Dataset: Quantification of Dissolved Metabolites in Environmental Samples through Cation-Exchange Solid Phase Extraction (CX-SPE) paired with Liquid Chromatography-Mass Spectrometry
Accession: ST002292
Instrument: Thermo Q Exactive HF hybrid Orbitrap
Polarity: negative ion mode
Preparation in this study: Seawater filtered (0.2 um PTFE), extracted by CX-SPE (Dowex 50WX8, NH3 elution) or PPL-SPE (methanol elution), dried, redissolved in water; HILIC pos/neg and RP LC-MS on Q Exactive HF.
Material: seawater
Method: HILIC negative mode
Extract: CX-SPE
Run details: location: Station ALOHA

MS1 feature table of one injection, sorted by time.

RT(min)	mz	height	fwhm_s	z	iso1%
4.20	265.157	5.8e4	8	-	-
4.20	205.050	5.8e4	17	-	-
4.20	61.006	5.7e4	7	-	-
4.20	227.229	5.6e4	23	-	-
4.22	256.029	2.3e5	16	-	-
4.22	212.017	6.0e4	32	-	-
4.23	167.001	6.3e4	22	-	-
4.25	90.009	3.5e5	10	-	-
4.25	175.062	2.7e5	19	-	-
4.25	146.072	2.7e5	10	-	-
4.25	198.078	2.5e5	14	-	-
4.25	89.013	1.9e5	18	-	-
4.25	121.040	1.8e5	9	-	-
4.25	174.078	1.3e5	11	-	-
4.25	146.035	1.2e5	19	-	-
4.25	191.094	1.1e5	12	-	-
4.25	160.062	1.0e5	15	-	-
4.25	139.050	8.8e4	16	-	-
4.25	243.008	6.5e4	19	-	-
4.25	191.057	6.2e4	9	-	-
4.25	84.027	5.7e4	13	-	-
4.25	172.070	4.9e4	14	-	-
4.25	193.073	4.6e4	11	-	-
4.25	223.073	4.5e4	24	-	-
4.25	151.051	4.5e4	17	-	-
4.26	110.035	3.8e5	12	-	-
4.26	150.067	3.7e5	30	-	-
4.26	162.067	2.7e5	13	-	-
4.26	66.009	2.7e5	18	-	-
4.26	96.056	2.6e5	27	-	-
4.26	144.056	2.4e5	10	-	-
4.26	173.083	2.2e5	10	-	-
4.26	108.056	2.2e5	27	-	-
4.26	116.024	2.0e5	10	-	-
4.26	149.046	1.9e5	26	-	-
4.26	65.997	1.9e5	12	-	-
4.26	200.094	1.7e5	13	-	-
4.26	185.083	1.6e5	30	-	-
4.26	216.089	1.6e5	10	-	-
4.26	190.073	1.5e5	9	-	-
4.26	119.061	1.5e5	15	-	-
4.26	148.062	1.2e5	15	-	-
4.26	164.082	9.7e4	12	-	-
4.26	158.072	9.5e4	16	-	-
4.26	79.029	8.7e4	13	-	-
4.26	117.045	8.5e4	14	-	-
4.26	108.039	8.1e4	11	-	-
4.26	122.071	6.5e4	15	-	-
4.26	127.050	6.2e4	36	-	-
4.26	93.045	5.8e4	8	-	-
4.26	162.030	4.8e4	17	-	-
4.26	153.066	4.5e4	11	-	-
4.28	182.046	5.0e4	14	-	-
4.28	112.039	4.8e4	59	-	-
4.29	242.013	3.3e5	16	1	10
4.29	165.078	9.5e4	20	-	-
4.29	215.999	6.8e4	29	-	-
4.31	111.055	3.2e5	12	-	-
4.31	84.019	8.4e4	36	-	-
4.31	203.093	8.4e4	13	-	-
4.31	155.035	8.0e4	10	-	-
4.31	237.090	7.5e4	11	-	-
4.31	203.489	7.2e4	18	-	-
4.31	61.027	7.1e4	25	-	-
4.31	138.030	6.6e4	28	-	-
4.31	150.030	5.9e4	13	-	-
4.31	241.084	5.3e4	18	-	-
4.31	176.094	5.1e4	11	-	-
4.31	172.051	4.9e4	10	-	-
4.31	205.073	4.6e4	11	-	-
4.33	192.030	2.0e5	21	-	-
4.33	146.024	1.5e5	28	-	-
4.33	84.008	1.1e5	159	-	-
4.33	123.901	1.1e5	31	-	-
4.33	238.018	4.9e4	21	-	-
4.33	366.036	4.4e4	18	-	-
4.34	172.062	3.1e5	10	-	-
4.34	93.008	3.0e5	9	-	-
4.34	135.067	2.9e5	26	-	-
4.34	189.078	2.4e5	10	-	-
4.34	133.040	1.7e5	9	-	-
4.34	225.089	1.6e5	10	-	-
4.34	183.067	1.6e5	19	-	-
4.34	160.051	1.6e5	11	-	-
4.34	210.078	1.5e5	10	-	-
4.34	156.056	1.5e5	11	-	-
4.34	119.024	1.4e5	11	-	-
4.34	228.089	1.3e5	11	-	-
4.34	134.059	1.1e5	5	-	-
4.34	188.057	1.0e5	12	-	-
4.34	199.073	1.0e5	6	-	-
4.34	151.062	9.7e4	12	-	-
4.34	76.987	9.3e4	27	-	-
4.34	146.046	9.1e4	9	-	-
4.34	94.040	9.0e4	29	-	-
4.34	117.019	8.7e4	6	-	-
4.34	255.100	8.0e4	18	-	-
4.34	149.083	7.8e4	30	-	-
4.34	189.089	7.7e4	10	-	-
4.34	140.046	7.1e4	13	-	-
